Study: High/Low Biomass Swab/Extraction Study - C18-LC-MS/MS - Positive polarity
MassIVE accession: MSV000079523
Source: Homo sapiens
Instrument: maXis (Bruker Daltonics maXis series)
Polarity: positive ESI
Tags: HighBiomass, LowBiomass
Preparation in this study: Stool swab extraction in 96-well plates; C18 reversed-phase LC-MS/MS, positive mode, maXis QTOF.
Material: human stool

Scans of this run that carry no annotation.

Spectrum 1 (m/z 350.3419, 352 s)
mz: 95.087, 97.103, 141.100, 148.984, 151.100, 171.996, 181.187, 186.123, 199.165, 215.068, 217.082, 219.063, 231.927, 261.184, 268.142, 277.209, 283.153, 321.312, 322.312, 333.297, 334.177, 350.340
Rel. Int.: 10, 15, 10, 11, 9, 10, 10, 9, 12, 11, 10, 9, 15, 9, 10, 11, 18, 17, 17, 20, 10, 100

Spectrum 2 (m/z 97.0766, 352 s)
mz: 97.011, 97.075, 97.099
Rel. Int.: 25, 100, 27

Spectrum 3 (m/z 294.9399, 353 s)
mz: 90.978, 121.098, 158.965, 161.021, 163.074, 170.170, 171.147, 172.100, 176.978, 181.096, 192.143, 204.103, 213.148, 224.142, 226.954, 227.952, 249.152, 253.150, 255.188, 293.142, 293.166, 293.234
Rel. Int.: 60, 14, 52, 23, 24, 18, 32, 24, 23, 12, 14, 13, 20, 15, 100, 17, 36, 20, 12, 19, 12, 21

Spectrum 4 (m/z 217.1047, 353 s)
mz: 80.948, 82.942, 90.978, 101.057, 141.105, 150.110, 158.119, 165.092, 173.082, 185.088, 188.097, 190.117, 200.033, 200.078, 206.827, 217.104
Rel. Int.: 45, 13, 11, 11, 12, 10, 5, 9, 14, 13, 8, 8, 11, 10, 4, 100

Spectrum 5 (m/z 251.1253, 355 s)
mz: 109.060, 132.996, 151.088, 171.115, 172.092, 184.091, 184.890, 196.074, 207.150, 217.081, 232.148, 234.087, 235.165, 249.152, 251.127
Rel. Int.: 38, 35, 42, 38, 38, 47, 34, 43, 32, 29, 39, 29, 24, 24, 100

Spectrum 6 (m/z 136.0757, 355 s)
mz: 109.079, 119.065
Rel. Int.: 71, 100

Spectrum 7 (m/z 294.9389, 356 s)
mz: 90.961, 90.977, 125.077, 133.100, 135.119, 158.968, 169.137, 178.013, 217.935, 224.071, 226.954, 228.942, 237.191, 249.144, 254.109, 265.252, 268.972, 278.186, 291.999, 293.132, 293.176, 293.207
Rel. Int.: 20, 65, 13, 22, 19, 100, 15, 13, 20, 14, 70, 13, 18, 19, 20, 15, 15, 15, 12, 15, 12, 15

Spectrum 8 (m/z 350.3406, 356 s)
mz: 90.976, 125.133, 168.138, 175.152, 216.926, 217.087, 233.073, 251.170, 253.267, 266.247, 279.089, 293.190, 304.011, 305.052, 315.195, 319.310, 321.321, 322.315, 322.351, 333.194, 334.300, 350.343
Rel. Int.: 11, 13, 13, 12, 13, 13, 11, 12, 10, 10, 12, 12, 10, 10, 12, 13, 12, 11, 11, 10, 11, 100

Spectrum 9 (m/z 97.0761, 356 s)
mz: 86.199, 97.077
Rel. Int.: 41, 100

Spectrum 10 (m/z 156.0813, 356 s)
mz: 103.053, 114.111, 156.079
Rel. Int.: 5, 9, 100

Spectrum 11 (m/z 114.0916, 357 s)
mz: 82.594, 114.091
Rel. Int.: 24, 100

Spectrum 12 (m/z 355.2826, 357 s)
mz: 80.945, 90.978, 101.075, 124.081, 126.095, 158.962, 163.092, 217.076, 226.948, 227.986, 228.266, 284.966, 309.296, 312.290, 314.147, 337.288, 339.270, 353.082, 353.126, 353.221, 353.352, 355.283
Rel. Int.: 10, 5, 3, 5, 6, 12, 5, 6, 7, 5, 5, 9, 5, 6, 5, 4, 10, 7, 4, 4, 33, 100

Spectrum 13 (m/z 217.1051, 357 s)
mz: 80.950, 80.963, 90.975, 112.075, 115.154, 132.969, 144.106, 150.935, 155.103, 159.050, 160.115, 176.138, 186.001, 189.118, 193.015, 197.980, 199.123, 209.124, 217.104
Rel. Int.: 55, 28, 36, 23, 27, 19, 24, 28, 26, 18, 23, 7, 14, 17, 12, 30, 21, 26, 100

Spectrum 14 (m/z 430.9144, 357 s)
mz: 90.980, 117.069, 129.055, 129.102, 147.993, 158.964, 185.134, 217.005, 226.952, 228.966, 255.099, 260.979, 298.030, 312.979, 346.163, 362.922, 365.132, 369.195, 428.307, 428.359, 429.319, 429.355
Rel. Int.: 43, 16, 15, 20, 22, 50, 19, 16, 100, 22, 17, 17, 15, 21, 22, 40, 21, 21, 19, 24, 17, 23

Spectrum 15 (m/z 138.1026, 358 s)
mz: 80.949, 98.091, 108.105, 122.063, 138.103
Rel. Int.: 22, 16, 11, 19, 100

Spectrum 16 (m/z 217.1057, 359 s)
mz: 80.947, 90.979, 129.053, 135.049, 153.177, 157.863, 157.998, 162.096, 171.087, 176.087, 176.143, 185.995, 186.068, 189.121, 198.105, 217.104
Rel. Int.: 16, 22, 9, 12, 15, 13, 6, 15, 3, 9, 10, 7, 2, 12, 12, 100

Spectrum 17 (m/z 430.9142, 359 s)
mz: 87.043, 90.976, 92.955, 110.067, 154.134, 158.963, 173.103, 182.903, 203.050, 226.951, 227.950, 261.110, 289.152, 294.938, 297.295, 324.915, 327.216, 362.934, 363.122, 416.244, 428.304, 429.322
Rel. Int.: 31, 41, 35, 38, 25, 56, 35, 34, 33, 100, 30, 27, 26, 28, 27, 35, 25, 34, 26, 46, 30, 85

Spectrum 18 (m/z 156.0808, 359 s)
mz: 97.075, 97.101, 137.079, 156.081
Rel. Int.: 18, 16, 19, 100

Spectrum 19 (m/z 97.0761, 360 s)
mz: 96.065, 97.075
Rel. Int.: 4, 100

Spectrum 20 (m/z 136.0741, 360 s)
mz: 135.003, 135.094, 136.026, 136.085, 136.114
Rel. Int.: 23, 45, 19, 100, 26

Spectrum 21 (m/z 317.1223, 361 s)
mz: 80.951, 124.092, 147.090, 148.989, 149.057, 162.996, 181.095, 189.050, 191.141, 200.134, 204.034, 234.894, 244.134, 248.204, 251.126, 253.109, 261.106, 262.149, 269.866, 299.201, 315.173, 317.126
Rel. Int.: 100, 52, 35, 28, 54, 29, 42, 36, 49, 52, 24, 34, 36, 10, 45, 16, 56, 38, 34, 41, 25, 98

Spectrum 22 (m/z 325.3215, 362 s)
mz: 87.058, 90.978, 95.084, 108.086, 113.846, 132.992, 158.966, 189.050, 191.062, 191.906, 196.191, 198.106, 213.058, 225.114, 237.136, 256.970, 283.176, 284.828, 296.323, 323.116, 323.194, 325.321
Rel. Int.: 24, 30, 30, 25, 29, 24, 59, 22, 18, 29, 26, 20, 23, 19, 26, 22, 21, 26, 24, 19, 20, 100

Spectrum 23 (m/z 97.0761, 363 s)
mz: 95.192, 97.075
Rel. Int.: 12, 100

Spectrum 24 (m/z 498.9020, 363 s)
mz: 90.976, 132.978, 135.003, 143.086, 158.964, 162.048, 172.096, 180.959, 191.163, 226.952, 249.145, 261.108, 262.117, 267.157, 268.121, 268.157, 291.113, 294.956, 337.120, 364.982, 372.292, 415.247
Rel. Int.: 16, 13, 12, 13, 24, 18, 15, 17, 14, 38, 18, 100, 20, 23, 32, 21, 14, 15, 18, 14, 13, 13

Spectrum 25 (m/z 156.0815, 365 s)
mz: 85.042, 112.081, 113.068, 139.111, 156.080
Rel. Int.: 9, 11, 8, 10, 100

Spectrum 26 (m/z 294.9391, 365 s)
mz: 90.977, 105.071, 123.110, 125.093, 125.133, 139.076, 140.145, 153.092, 158.965, 182.895, 209.115, 226.096, 226.954, 228.952, 230.126, 248.142, 252.183, 277.206, 279.139, 279.179, 293.199, 293.254
Rel. Int.: 63, 10, 11, 12, 11, 13, 11, 11, 73, 12, 11, 12, 100, 17, 11, 12, 10, 11, 14, 10, 10, 11

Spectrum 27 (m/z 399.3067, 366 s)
mz: 90.976, 108.927, 128.958, 158.965, 163.054, 171.001, 181.045, 185.881, 190.899, 226.957, 254.100, 262.104, 263.125, 277.143, 337.112, 338.216, 363.282, 371.199, 397.171, 397.294, 397.332, 399.309
Rel. Int.: 13, 14, 12, 14, 11, 10, 10, 10, 13, 13, 11, 15, 10, 11, 10, 13, 12, 9, 13, 14, 12, 100

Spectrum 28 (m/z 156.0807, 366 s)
mz: 113.106, 137.086, 156.081
Rel. Int.: 10, 9, 100

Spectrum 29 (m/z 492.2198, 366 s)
mz: 140.082, 172.098, 175.034, 213.130, 221.001, 224.970, 254.100, 256.116, 259.094, 261.017, 261.111, 262.110, 290.103, 310.984, 324.135, 337.111, 349.207, 354.978, 357.031, 459.784, 489.301, 490.357
Rel. Int.: 19, 42, 28, 19, 25, 18, 59, 19, 18, 18, 100, 36, 19, 18, 22, 18, 25, 26, 19, 20, 21, 32

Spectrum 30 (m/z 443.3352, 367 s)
mz: 96.919, 190.110, 217.086, 225.105, 226.955, 233.081, 239.149, 287.094, 297.128, 305.011, 308.011, 308.884, 315.082, 316.849, 317.221, 345.232, 371.158, 375.052, 376.034, 376.296, 441.345, 443.335
Rel. Int.: 15, 20, 19, 21, 44, 17, 25, 19, 15, 19, 16, 24, 16, 16, 19, 21, 20, 16, 16, 21, 20, 100

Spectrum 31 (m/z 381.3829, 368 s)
mz: 98.069, 101.065, 138.105, 158.965, 161.022, 175.137, 183.116, 214.253, 220.978, 241.087, 247.091, 250.091, 251.048, 253.163, 309.328, 325.171, 330.292, 338.342, 341.217, 379.198, 379.288, 381.382
Rel. Int.: 50, 59, 50, 47, 50, 60, 45, 53, 47, 43, 47, 51, 46, 50, 51, 42, 53, 56, 45, 51, 68, 100

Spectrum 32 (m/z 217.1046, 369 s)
mz: 80.947, 82.943, 90.977, 133.091, 134.092, 141.095, 148.950, 148.977, 158.101, 158.970, 160.087, 170.074, 175.120, 176.124, 177.110, 182.100, 188.130, 199.120, 214.156, 217.105
Rel. Int.: 44, 17, 39, 21, 3, 13, 16, 21, 17, 11, 17, 17, 15, 12, 18, 16, 23, 18, 18, 100

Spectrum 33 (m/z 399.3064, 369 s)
mz: 107.964, 123.086, 168.122, 175.955, 190.895, 229.095, 230.992, 245.989, 261.112, 261.120, 286.212, 300.189, 328.221, 329.050, 329.115, 329.259, 333.163, 340.116, 353.167, 397.224, 397.408, 399.310
Rel. Int.: 15, 19, 18, 18, 15, 17, 14, 19, 14, 18, 19, 25, 15, 16, 16, 16, 17, 14, 14, 24, 14, 100

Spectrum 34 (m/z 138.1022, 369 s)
mz: 109.075, 121.072, 138.102
Rel. Int.: 23, 14, 100

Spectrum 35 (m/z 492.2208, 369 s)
mz: 90.976, 114.147, 132.987, 149.103, 158.965, 172.097, 218.924, 226.946, 253.150, 254.095, 261.108, 262.111, 263.109, 268.138, 303.301, 337.105, 338.055, 357.128, 366.156, 453.175, 461.312, 489.240
Rel. Int.: 22, 17, 18, 24, 18, 27, 19, 17, 18, 37, 100, 38, 18, 20, 22, 21, 17, 17, 22, 17, 17, 19

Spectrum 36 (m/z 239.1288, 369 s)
mz: 93.048, 100.020, 105.034, 117.095, 120.078, 123.042, 126.851, 138.112, 155.118, 158.079, 158.962, 163.076, 164.079, 165.084, 167.051, 171.019, 172.100, 194.069, 194.171, 199.084, 223.131
Rel. Int.: 30, 4, 41, 44, 4, 42, 48, 35, 29, 45, 34, 100, 23, 36, 39, 42, 48, 30, 27, 39, 23

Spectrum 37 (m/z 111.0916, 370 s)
mz: 79.251, 98.611, 105.430, 111.092
Rel. Int.: 12, 7, 9, 100

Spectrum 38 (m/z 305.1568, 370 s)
mz: 99.040, 139.041, 145.124, 160.074, 182.846, 186.106, 187.103, 197.133, 198.116, 207.104, 222.146, 222.175, 236.946, 240.078, 244.077, 258.134, 277.046, 287.066, 289.140, 303.051, 303.147, 305.158
Rel. Int.: 11, 5, 11, 13, 9, 8, 4, 9, 14, 3, 3, 9, 2, 10, 4, 8, 5, 7, 14, 7, 12, 100

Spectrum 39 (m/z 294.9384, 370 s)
mz: 80.949, 90.975, 91.984, 92.982, 101.097, 130.112, 158.963, 169.082, 171.133, 171.901, 176.978, 179.081, 200.125, 212.243, 226.065, 226.951, 233.221, 249.135, 250.147, 275.199, 279.185, 293.175
Rel. Int.: 26, 100, 37, 38, 36, 21, 51, 29, 24, 32, 32, 24, 35, 28, 20, 98, 22, 25, 22, 23, 21, 23

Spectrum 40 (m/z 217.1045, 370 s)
mz: 78.065, 80.946, 82.945, 90.977, 131.004, 139.146, 144.101, 148.943, 151.120, 158.008, 160.077, 161.090, 163.092, 183.099, 188.105, 189.772, 201.142, 217.103
Rel. Int.: 30, 48, 21, 26, 19, 25, 26, 14, 22, 6, 21, 13, 18, 20, 23, 5, 20, 100

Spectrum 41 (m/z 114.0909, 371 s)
mz: 75.231, 110.510, 112.375, 114.091
Rel. Int.: 12, 16, 12, 100

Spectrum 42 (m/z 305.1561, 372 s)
mz: 80.949, 105.010, 109.066, 118.060, 183.215, 190.106, 206.192, 237.117, 239.093, 241.772, 246.119, 246.141, 258.162, 303.023, 303.123, 303.244, 305.156
Rel. Int.: 2, 8, 6, 7, 5, 9, 2, 7, 9, 8, 8, 5, 6, 8, 7, 5, 100

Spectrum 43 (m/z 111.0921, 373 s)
mz: 80.700, 99.514, 100.528, 108.521, 111.091
Rel. Int.: 9, 8, 8, 9, 100

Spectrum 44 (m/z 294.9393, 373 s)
mz: 86.989, 90.979, 123.112, 133.109, 158.965, 159.969, 189.082, 192.171, 208.199, 213.107, 226.951, 239.241, 249.148, 251.120, 255.127, 257.221, 265.262, 270.242, 279.145, 293.101, 293.171, 293.233
Rel. Int.: 35, 76, 19, 25, 63, 19, 25, 25, 25, 25, 100, 23, 18, 30, 20, 20, 25, 21, 25, 19, 20, 31

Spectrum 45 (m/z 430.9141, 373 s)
mz: 90.973, 97.071, 105.071, 158.967, 166.081, 185.169, 225.036, 226.950, 227.962, 232.060, 233.081, 255.102, 261.136, 307.188, 342.084, 345.139, 362.929, 365.186, 370.154, 428.387, 429.286, 429.322
Rel. Int.: 42, 24, 23, 37, 28, 29, 30, 100, 26, 24, 29, 23, 23, 26, 23, 32, 24, 24, 25, 23, 37, 32

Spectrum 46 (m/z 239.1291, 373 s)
mz: 87.049, 87.969, 105.030, 117.093, 133.086, 139.079, 151.091, 154.136, 158.082, 163.076, 171.074, 172.099, 173.108, 174.156, 190.998, 195.098, 195.136, 195.156, 197.071, 223.146, 225.116, 228.752
Rel. Int.: 28, 38, 29, 45, 35, 41, 33, 12, 33, 83, 36, 100, 8, 12, 29, 41, 28, 12, 22, 32, 31, 62

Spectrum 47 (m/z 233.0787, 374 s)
mz: 81.040, 87.046, 88.048, 118.979, 131.087, 132.992, 165.020, 172.096, 173.101, 174.080, 187.071, 188.097, 190.112, 190.900, 191.098, 194.102, 196.236, 205.112, 216.116, 217.094, 227.027, 233.079
Rel. Int.: 7, 15, 6, 7, 3, 6, 9, 14, 8, 7, 6, 5, 8, 4, 7, 3, 6, 7, 4, 7, 7, 100

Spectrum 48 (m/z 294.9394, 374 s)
mz: 90.975, 97.886, 107.082, 111.117, 123.077, 147.064, 158.964, 159.018, 165.120, 172.097, 173.077, 176.972, 178.173, 183.148, 194.147, 226.951, 227.102, 228.957, 235.120, 249.150, 254.135, 255.147
Rel. Int.: 55, 13, 14, 13, 17, 15, 100, 13, 21, 14, 17, 12, 17, 13, 17, 83, 16, 15, 17, 17, 13, 12

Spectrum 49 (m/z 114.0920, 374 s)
mz: 97.066, 114.092
Rel. Int.: 10, 100

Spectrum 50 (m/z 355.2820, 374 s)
mz: 90.977, 177.099, 187.033, 199.190, 212.159, 217.041, 218.096, 219.064, 226.954, 229.963, 270.249, 273.143, 282.280, 296.289, 309.160, 310.290, 311.183, 313.179, 325.256, 339.248, 353.354, 355.280
Rel. Int.: 12, 10, 9, 16, 9, 14, 12, 10, 19, 9, 13, 12, 9, 10, 14, 9, 14, 9, 14, 9, 31, 100

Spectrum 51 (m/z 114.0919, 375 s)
mz: 93.044, 114.092
Rel. Int.: 2, 100

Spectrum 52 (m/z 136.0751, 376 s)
mz: 95.061, 96.081, 109.078
Rel. Int.: 96, 100, 96

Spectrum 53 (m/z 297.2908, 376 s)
mz: 91.975, 105.031, 124.092, 135.009, 158.969, 160.969, 162.048, 163.057, 175.103, 221.070, 223.129, 226.139, 227.957, 239.137, 245.220, 252.152, 252.876, 254.098, 279.133, 280.184, 295.302, 297.292
Rel. Int.: 18, 23, 19, 18, 38, 17, 29, 22, 16, 21, 34, 41, 27, 21, 19, 20, 17, 20, 17, 18, 21, 100

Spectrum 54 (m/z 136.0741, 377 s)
mz: 95.061, 118.072
Rel. Int.: 100, 95

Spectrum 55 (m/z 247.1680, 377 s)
mz: 80.949, 105.987, 108.091, 123.067, 123.961, 124.088, 137.110, 144.099, 147.115, 149.111, 161.985, 172.096, 172.147, 181.101, 186.109, 194.241, 205.126, 206.085, 206.136, 214.131, 216.140, 230.168
Rel. Int.: 27, 20, 19, 26, 22, 100, 29, 22, 23, 20, 14, 19, 11, 29, 30, 16, 28, 23, 25, 24, 8, 17

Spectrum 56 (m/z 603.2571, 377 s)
mz: 117.099, 124.121, 175.142, 193.024, 226.952, 230.975, 254.091, 259.097, 261.108, 265.039, 291.114, 300.869, 314.021, 346.915, 365.017, 365.137, 366.140, 424.222, 490.072, 522.361, 549.300, 601.319
Rel. Int.: 39, 44, 40, 42, 47, 42, 46, 33, 50, 33, 41, 41, 31, 31, 40, 100, 53, 44, 37, 33, 33, 33

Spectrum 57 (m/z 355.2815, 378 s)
mz: 80.945, 83.086, 131.068, 139.165, 155.113, 160.092, 172.170, 174.012, 177.120, 205.046, 212.188, 216.924, 217.081, 218.920, 221.069, 226.953, 228.061, 242.140, 282.288, 324.270, 353.352, 355.281
Rel. Int.: 11, 12, 11, 12, 12, 11, 11, 12, 11, 10, 11, 16, 10, 17, 11, 14, 12, 9, 14, 12, 24, 100

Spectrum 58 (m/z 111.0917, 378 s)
mz: 94.069, 96.052, 111.092
Rel. Int.: 8, 7, 100

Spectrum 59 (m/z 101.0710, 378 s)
mz: 100.060, 100.092, 100.106, 101.071, 101.110
Rel. Int.: 21, 10, 17, 100, 41

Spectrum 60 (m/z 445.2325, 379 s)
mz: 87.093, 90.974, 106.953, 124.094, 133.086, 173.074, 177.051, 197.060, 216.928, 241.034, 242.924, 243.104, 261.109, 261.982, 274.880, 277.060, 299.153, 327.198, 371.164, 379.941, 427.309, 443.332
Rel. Int.: 16, 15, 14, 14, 19, 15, 15, 23, 16, 19, 18, 15, 15, 14, 17, 18, 18, 17, 17, 15, 17, 100

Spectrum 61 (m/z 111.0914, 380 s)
mz: 100.012, 111.091
Rel. Int.: 10, 100

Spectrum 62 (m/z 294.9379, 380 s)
mz: 90.978, 113.059, 123.081, 138.086, 139.146, 158.967, 165.086, 171.058, 172.094, 181.082, 193.202, 197.116, 213.104, 226.071, 226.107, 226.952, 237.240, 238.952, 248.110, 249.145, 274.105, 279.115
Rel. Int.: 61, 18, 32, 17, 17, 45, 19, 21, 22, 17, 18, 18, 22, 25, 22, 100, 19, 21, 21, 37, 28, 32

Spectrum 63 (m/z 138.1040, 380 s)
mz: 111.089, 116.892, 120.076, 120.842, 138.103
Rel. Int.: 34, 25, 30, 53, 100
